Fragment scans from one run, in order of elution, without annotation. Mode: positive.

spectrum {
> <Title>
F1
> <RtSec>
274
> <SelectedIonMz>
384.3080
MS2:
227.1703	786;
251.2621	714;
263.1143	657;
285.9406	757;
289.9536	757;
306.9537	729;
315.1727	657;
317.0398	757;
323.2427	671;
384.3113	1000
}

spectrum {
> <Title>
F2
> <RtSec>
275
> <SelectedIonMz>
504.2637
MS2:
185.0747	224;
231.1266	216;
254.9994	233;
272.1303	233;
275.2629	271;
359.2370	220;
382.3519	216;
411.1370	228;
437.2240	207;
504.2587	1000
}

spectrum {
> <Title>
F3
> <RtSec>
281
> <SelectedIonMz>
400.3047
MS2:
164.9947	470;
202.1093	453;
214.9177	385;
232.9747	513;
286.8864	444;
295.1824	479;
301.1721	376;
311.2232	402;
317.8867	461;
400.3042	1000
}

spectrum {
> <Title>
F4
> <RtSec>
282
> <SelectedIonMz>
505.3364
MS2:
117.0803	104;
131.0016	108;
164.0584	115;
183.9912	90;
309.2474	96;
351.1104	104;
421.0443	98;
483.0402	110;
486.2463	110;
505.3337	1000
}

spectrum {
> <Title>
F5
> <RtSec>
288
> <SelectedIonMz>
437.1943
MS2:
65.9486	164;
136.0825	161;
191.1357	161;
204.1815	164;
302.9107	161;
303.1185	371;
346.1783	154;
350.2200	171;
367.8450	210;
437.1922	1000
}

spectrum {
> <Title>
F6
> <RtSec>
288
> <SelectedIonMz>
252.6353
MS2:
126.9852	367;
146.0650	398;
149.0578	469;
184.9771	414;
194.1419	445;
205.1273	398;
216.9373	531;
217.9221	367;
218.0072	383;
234.9519	1000
}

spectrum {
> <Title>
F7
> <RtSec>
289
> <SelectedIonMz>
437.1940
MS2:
234.9825	144;
248.9343	130;
250.9467	130;
271.8447	141;
290.2447	130;
332.9006	178;
336.9045	149;
364.9067	138;
368.1503	136;
437.1918	1000
}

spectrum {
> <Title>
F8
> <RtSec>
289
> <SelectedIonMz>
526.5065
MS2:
131.0067	317;
140.0608	301;
328.1567	328;
371.1790	312;
402.0248	372;
437.1987	1000;
437.2402	328;
453.1956	339;
508.4934	306;
526.5128	574
}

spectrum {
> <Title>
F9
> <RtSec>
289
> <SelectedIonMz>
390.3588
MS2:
119.0903	378;
123.9177	395;
134.0362	739;
215.0979	378;
254.1264	412;
268.8784	445;
271.9300	445;
282.2761	395;
328.3195	1000;
390.3571	647
}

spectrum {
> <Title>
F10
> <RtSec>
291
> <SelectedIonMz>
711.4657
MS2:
281.1912	108;
324.2910	126;
330.9258	104;
392.8811	111;
404.1653	115;
437.1919	1000;
437.2728	104;
438.1925	232;
507.1175	115;
532.6662	144
}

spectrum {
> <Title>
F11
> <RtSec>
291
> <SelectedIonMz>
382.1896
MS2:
185.1611	482;
261.0277	447;
269.9101	509;
279.2168	465;
305.8846	500;
313.2047	825;
318.0391	509;
323.2246	456;
331.2161	1000;
345.2870	509
}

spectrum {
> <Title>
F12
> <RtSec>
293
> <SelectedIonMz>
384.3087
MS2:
193.0544	128;
215.8893	151;
260.9346	136;
265.0115	133;
289.2122	138;
292.8190	146;
295.1902	243;
331.1431	138;
331.2132	141;
384.3080	1000
}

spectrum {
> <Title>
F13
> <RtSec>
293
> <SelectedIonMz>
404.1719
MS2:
134.0343	1000;
136.0786	273;
171.1364	278;
224.2002	278;
282.8814	290;
300.2899	824;
302.3019	307;
328.8956	273;
344.3177	665;
349.0561	284
}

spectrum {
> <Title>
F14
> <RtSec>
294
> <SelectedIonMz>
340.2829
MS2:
147.1199	237;
149.0076	247;
154.9534	263;
163.0308	237;
207.8988	301;
240.2252	258;
251.8930	237;
259.9749	247;
313.2021	253;
340.2815	1000
}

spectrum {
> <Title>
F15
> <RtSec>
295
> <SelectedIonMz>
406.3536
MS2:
106.8587	292;
134.0345	1000;
135.0354	298;
164.9232	292;
300.2859	968;
300.8857	314;
301.2942	484;
331.2083	340;
344.3119	548;
406.3520	638
}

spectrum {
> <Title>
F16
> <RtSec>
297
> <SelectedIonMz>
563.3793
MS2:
131.0058	111;
248.1130	83;
289.0872	83;
342.9554	96;
399.1351	119;
407.2118	92;
456.7853	83;
475.2819	83;
561.3483	117;
563.3788	1000
}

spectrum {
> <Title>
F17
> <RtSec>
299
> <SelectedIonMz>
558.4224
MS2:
104.1073	237;
115.0705	214;
117.0902	1000;
131.0063	245;
133.0816	241;
175.1312	322;
233.1723	402;
307.0864	254;
340.2831	228;
367.1937	223
}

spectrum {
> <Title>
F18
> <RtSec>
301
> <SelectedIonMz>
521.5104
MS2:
102.0555	559;
198.1030	569;
226.9576	627;
296.2774	843;
341.2707	559;
433.5015	1000;
443.4763	549;
451.4952	627;
480.4990	529;
498.4793	833
}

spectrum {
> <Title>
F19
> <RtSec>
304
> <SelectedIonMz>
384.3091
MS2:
157.0976	68;
169.0562	67;
233.9960	69;
294.8684	77;
299.9035	77;
331.2194	158;
332.2119	120;
359.2501	75;
368.9680	79;
384.3073	1000
}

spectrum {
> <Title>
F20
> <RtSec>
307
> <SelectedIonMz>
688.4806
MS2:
123.0517	128;
177.1127	111;
178.0537	125;
274.2742	1000;
275.2822	144;
296.2581	348;
368.3162	165;
376.9194	121;
413.2756	97;
437.1885	144
}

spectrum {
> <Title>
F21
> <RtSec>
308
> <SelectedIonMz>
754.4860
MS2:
117.0957	74;
168.0648	72;
177.1127	74;
245.2085	72;
340.2815	1000;
341.2839	315;
437.1941	266;
438.1911	92;
643.0618	71;
736.1310	72
}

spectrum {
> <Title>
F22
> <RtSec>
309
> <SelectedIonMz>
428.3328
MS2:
90.9792	119;
135.0784	101;
143.0880	99;
165.0768	101;
209.0076	137;
250.8655	104;
251.8904	97;
269.9173	119;
273.1850	95;
428.3322	1000
}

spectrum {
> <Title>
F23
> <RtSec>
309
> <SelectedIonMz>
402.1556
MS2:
105.0349	215;
121.0644	292;
134.0371	1000;
189.8844	269;
222.0497	215;
300.2289	377;
315.1521	224;
328.8783	215;
344.3152	314;
354.2300	332
}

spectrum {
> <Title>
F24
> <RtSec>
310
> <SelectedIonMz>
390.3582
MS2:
103.0930	103;
132.1026	167;
135.0782	198;
194.9077	103;
209.8305	107;
284.2943	428;
285.3002	222;
328.3187	1000;
329.3215	298;
390.3564	778
}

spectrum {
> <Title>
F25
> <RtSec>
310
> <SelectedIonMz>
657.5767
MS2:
115.0341	215;
121.0628	239;
177.0330	231;
340.2812	1000;
341.2805	474;
440.3153	194;
485.7939	194;
524.8869	243;
525.1740	194;
565.8853	211
}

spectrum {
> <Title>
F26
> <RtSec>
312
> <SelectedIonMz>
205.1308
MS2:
91.1042	55;
119.0730	439;
138.9650	527;
144.9902	539;
156.9716	374;
174.9852	1000;
182.0296	406;
182.1128	341
}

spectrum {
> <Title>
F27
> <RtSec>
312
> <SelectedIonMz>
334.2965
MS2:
104.0727	126;
118.0850	102;
131.0016	104;
132.1030	360;
197.1633	109;
236.9961	102;
242.2462	1000;
286.2739	501;
298.2693	111;
334.2933	186
}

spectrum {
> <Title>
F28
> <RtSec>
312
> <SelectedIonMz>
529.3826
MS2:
123.1176	223;
161.0433	210;
205.1832	210;
236.9839	323;
271.1271	214;
299.1321	245;
328.1998	214;
437.1931	1000;
438.1925	297;
482.3870	533
}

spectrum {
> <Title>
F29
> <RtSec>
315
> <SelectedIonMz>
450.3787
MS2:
119.0838	239;
149.1557	265;
157.1024	283;
175.0089	239;
341.2324	243;
344.3133	1000;
345.3217	447;
388.3418	248;
393.0902	270;
450.3753	938
}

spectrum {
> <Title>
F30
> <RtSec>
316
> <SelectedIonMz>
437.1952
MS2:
105.0693	53;
135.0897	59;
149.1324	57;
202.0159	57;
230.9178	58;
284.2957	55;
303.1199	136;
329.3213	78;
378.9886	60;
437.1940	1000
}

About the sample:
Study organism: Bryozoan and Tunicates
Acquired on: maXis
Study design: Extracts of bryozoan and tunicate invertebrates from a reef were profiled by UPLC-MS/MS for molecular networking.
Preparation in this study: Invertebrate extracts analysed by UPLC-MS/MS on a maXis instrument.
Material: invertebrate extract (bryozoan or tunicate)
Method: UPLC-MS/MS, maXis
Title: Moorea Reef Invertebrate Interactions UPLC MS/MS
Tags: SILAC, Yeast
Accession: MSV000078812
